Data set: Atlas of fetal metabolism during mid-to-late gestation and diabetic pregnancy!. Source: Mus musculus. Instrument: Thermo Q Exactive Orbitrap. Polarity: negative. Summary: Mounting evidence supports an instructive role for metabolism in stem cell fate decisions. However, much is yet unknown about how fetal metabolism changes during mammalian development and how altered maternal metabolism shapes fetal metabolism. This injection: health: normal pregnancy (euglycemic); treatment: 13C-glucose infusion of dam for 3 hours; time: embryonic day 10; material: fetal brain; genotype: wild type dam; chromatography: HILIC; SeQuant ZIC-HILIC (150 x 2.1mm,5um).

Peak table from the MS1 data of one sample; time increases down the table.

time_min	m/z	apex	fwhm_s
18.85	204.8985	3.7e4	31
18.85	610.7419	3.6e4	31
18.85	130.9735	3.4e4	34
18.85	407.7898	3.4e4	17
18.85	224.9204	3.2e4	34
18.85	830.5733	3.2e4	34
18.85	247.8967	2.7e4	21
18.91	382.8417	2.1e5	24
18.91	141.9718	2.0e5	34
18.91	116.9434	1.9e5	17
18.91	203.9066	1.9e5	27
18.91	285.8524	1.8e5	24
18.91	400.7875	1.6e5	24
18.91	177.9297	1.6e5	27
18.91	158.9484	1.5e5	37
18.91	504.7792	1.5e5	24
18.91	97.9821	1.5e5	37
18.91	116.9914	1.4e5	34
18.91	194.9062	1.3e5	27
18.91	586.6988	1.3e5	24
18.91	488.8054	1.3e5	27
18.91	242.8935	1.1e5	31
18.91	138.9213	1.0e5	34
18.91	482.7328	1.0e5	24
18.91	580.6905	9.5e4	28
18.91	520.7274	9.4e4	17
18.91	526.7607	9.0e4	20
18.91	116.9242	9.0e4	20
18.91	138.9450	9.0e4	27
18.91	98.9469	8.7e4	21
18.91	444.7773	8.7e4	24
18.91	182.9369	8.3e4	58
18.91	180.9503	7.9e4	34
18.91	138.9832	6.6e4	24
18.91	181.9456	6.4e4	31
18.91	566.7151	6.4e4	24
18.91	160.9249	6.3e4	31
18.91	376.8082	5.8e4	21
18.91	240.8943	5.7e4	24
18.91	648.6986	5.3e4	28
18.91	506.7772	5.1e4	21
18.91	182.9955	5.1e4	31
18.91	118.9999	5.0e4	34
18.91	604.7348	4.9e4	21
18.91	686.6542	4.8e4	37
18.91	506.7508	4.7e4	21
18.91	384.8398	4.6e4	24
18.91	588.6969	4.6e4	21
18.91	604.6703	4.4e4	21
18.91	72.9847	4.4e4	37
18.91	198.8940	4.3e4	24
18.91	161.0022	4.3e4	28
18.91	198.9120	4.1e4	24
18.91	198.9340	3.9e4	28
18.91	182.8983	3.9e4	41
18.91	138.9619	3.8e4	24
18.91	196.9242	3.6e4	27
18.91	138.9897	3.6e4	21
18.91	202.8998	3.6e4	24
18.91	702.6281	3.3e4	45
18.91	179.9089	3.3e4	21
18.91	544.7326	3.1e4	31
18.91	642.6638	3.0e4	17
18.91	198.9784	2.6e4	24
18.91	484.7700	2.3e4	27
18.96	115.9738	2.0e5	31
18.96	338.8133	2.0e5	24
18.96	458.7533	1.9e5	24
18.96	564.7166	1.8e5	24
18.96	436.7713	1.8e5	24
18.96	398.8155	1.6e5	21
18.96	300.8580	1.5e5	27
18.96	414.7635	1.5e5	24
18.96	218.9123	1.5e5	31
18.96	374.7712	1.4e5	24
18.96	520.7526	1.0e5	24
18.96	294.8240	1.0e5	24
18.96	216.9294	9.4e4	37
18.96	542.7349	8.0e4	28
18.96	240.8558	8.0e4	24
18.96	220.8969	8.0e4	24
18.96	220.8497	7.6e4	27
18.96	602.6723	7.4e4	41
18.96	182.9211	7.1e4	41
18.96	224.8819	7.1e4	24
18.96	438.7693	6.9e4	21
18.96	256.8684	6.9e4	24
18.96	172.9154	6.7e4	101
18.96	416.7618	6.3e4	21
18.96	460.7513	6.3e4	21
18.96	182.9027	6.1e4	34
18.96	360.8599	5.8e4	24
18.96	376.7694	5.5e4	21
18.96	159.0047	5.5e4	41
18.96	642.6906	5.4e4	21
18.96	708.6356	5.2e4	21
18.96	174.9224	5.1e4	31
18.96	400.8134	5.1e4	21
18.96	194.9475	4.8e4	73
18.96	626.7164	4.3e4	24
